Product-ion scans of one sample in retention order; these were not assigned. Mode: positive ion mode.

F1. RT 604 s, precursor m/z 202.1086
79.029 (rel. int. 42)
93.045 (rel. int. 60)
120.056 (rel. int. 153)
121.064 (rel. int. 55)
134.071 (rel. int. 55)
161.082 (rel. int. 999)
162.087 (rel. int. 52)
179.092 (rel. int. 52)
202.109 (rel. int. 129)

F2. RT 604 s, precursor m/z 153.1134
59.061 (rel. int. 107)
68.050 (rel. int. 119)
70.066 (rel. int. 151)
71.061 (rel. int. 103)
85.076 (rel. int. 101)
95.061 (rel. int. 292)
97.077 (rel. int. 91)
109.076 (rel. int. 115)
110.071 (rel. int. 140)
111.081 (rel. int. 92)
111.092 (rel. int. 309)
112.087 (rel. int. 765)
136.087 (rel. int. 531)
153.113 (rel. int. 999)

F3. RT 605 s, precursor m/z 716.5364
164.083 (rel. int. 84)
165.091 (rel. int. 999)
166.093 (rel. int. 52)
173.096 (rel. int. 60)
177.090 (rel. int. 64)
201.091 (rel. int. 42)
203.106 (rel. int. 139)
205.122 (rel. int. 63)
217.122 (rel. int. 41)
271.169 (rel. int. 106)
283.168 (rel. int. 55)
428.364 (rel. int. 150)
655.505 (rel. int. 61)

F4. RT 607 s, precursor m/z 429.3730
57.071 (rel. int. 202)
71.086 (rel. int. 115)
81.070 (rel. int. 69)
85.102 (rel. int. 73)
95.086 (rel. int. 92)
109.101 (rel. int. 67)
149.096 (rel. int. 104)
163.111 (rel. int. 129)
164.083 (rel. int. 134)
165.091 (rel. int. 999)
177.091 (rel. int. 115)
191.107 (rel. int. 112)
205.123 (rel. int. 128)
311.295 (rel. int. 128)

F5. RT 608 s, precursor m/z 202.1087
79.030 (rel. int. 49)
93.045 (rel. int. 71)
120.056 (rel. int. 167)
121.064 (rel. int. 42)
134.071 (rel. int. 52)
161.082 (rel. int. 999)
162.087 (rel. int. 49)
179.092 (rel. int. 57)
202.109 (rel. int. 125)

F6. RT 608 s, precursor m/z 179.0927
56.014 (rel. int. 235)
68.050 (rel. int. 57)
95.061 (rel. int. 297)
97.040 (rel. int. 186)
97.076 (rel. int. 50)
110.072 (rel. int. 99)
120.055 (rel. int. 47)
136.087 (rel. int. 114)
137.082 (rel. int. 999)
138.102 (rel. int. 66)
161.082 (rel. int. 50)
162.102 (rel. int. 84)
179.093 (rel. int. 173)

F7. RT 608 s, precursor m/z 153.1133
59.061 (rel. int. 93)
68.050 (rel. int. 85)
70.066 (rel. int. 158)
71.061 (rel. int. 109)
85.076 (rel. int. 119)
95.061 (rel. int. 298)
97.076 (rel. int. 83)
109.076 (rel. int. 92)
110.071 (rel. int. 135)
111.080 (rel. int. 119)
111.092 (rel. int. 275)
112.087 (rel. int. 669)
136.087 (rel. int. 581)
153.113 (rel. int. 999)

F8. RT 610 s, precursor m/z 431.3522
57.070 (rel. int. 375)
69.070 (rel. int. 227)
71.086 (rel. int. 254)
85.102 (rel. int. 150)
95.086 (rel. int. 197)
109.101 (rel. int. 196)
151.075 (rel. int. 262)
164.083 (rel. int. 254)
165.091 (rel. int. 999)
166.094 (rel. int. 224)
167.070 (rel. int. 757)
179.070 (rel. int. 153)
207.101 (rel. int. 191)
311.294 (rel. int. 346)

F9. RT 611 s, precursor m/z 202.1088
79.029 (rel. int. 46)
93.045 (rel. int. 58)
120.056 (rel. int. 170)
121.063 (rel. int. 53)
161.082 (rel. int. 999)
179.093 (rel. int. 59)
202.108 (rel. int. 139)

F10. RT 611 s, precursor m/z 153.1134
59.061 (rel. int. 94)
68.050 (rel. int. 72)
70.066 (rel. int. 171)
71.061 (rel. int. 89)
83.061 (rel. int. 92)
85.077 (rel. int. 118)
95.061 (rel. int. 295)
109.076 (rel. int. 109)
110.072 (rel. int. 140)
111.080 (rel. int. 115)
111.092 (rel. int. 293)
112.087 (rel. int. 750)
136.087 (rel. int. 561)
153.113 (rel. int. 999)

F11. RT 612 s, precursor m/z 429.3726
57.071 (rel. int. 159)
71.086 (rel. int. 150)
81.070 (rel. int. 75)
95.086 (rel. int. 76)
109.101 (rel. int. 42)
149.096 (rel. int. 80)
163.111 (rel. int. 118)
164.083 (rel. int. 145)
165.091 (rel. int. 999)
177.091 (rel. int. 79)
191.107 (rel. int. 108)
205.122 (rel. int. 140)
311.294 (rel. int. 141)

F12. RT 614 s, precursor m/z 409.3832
69.070 (rel. int. 117)
81.070 (rel. int. 562)
95.086 (rel. int. 999)
107.086 (rel. int. 258)
109.101 (rel. int. 614)
121.101 (rel. int. 249)
123.117 (rel. int. 310)
133.101 (rel. int. 109)
135.117 (rel. int. 282)
137.132 (rel. int. 552)
147.117 (rel. int. 108)
149.132 (rel. int. 246)
163.149 (rel. int. 155)
177.164 (rel. int. 101)

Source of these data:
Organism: Euphorbiaceae
Acquired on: Q-Exactive Plus
Preparation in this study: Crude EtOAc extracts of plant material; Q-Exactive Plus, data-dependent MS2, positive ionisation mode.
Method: Q-Exactive Plus, ddMS2, positive mode
Extract: ethyl acetate
Material: plant crude extract
Setting: New Caledonia
Title: New Caledonian Euphorbiaceae part1
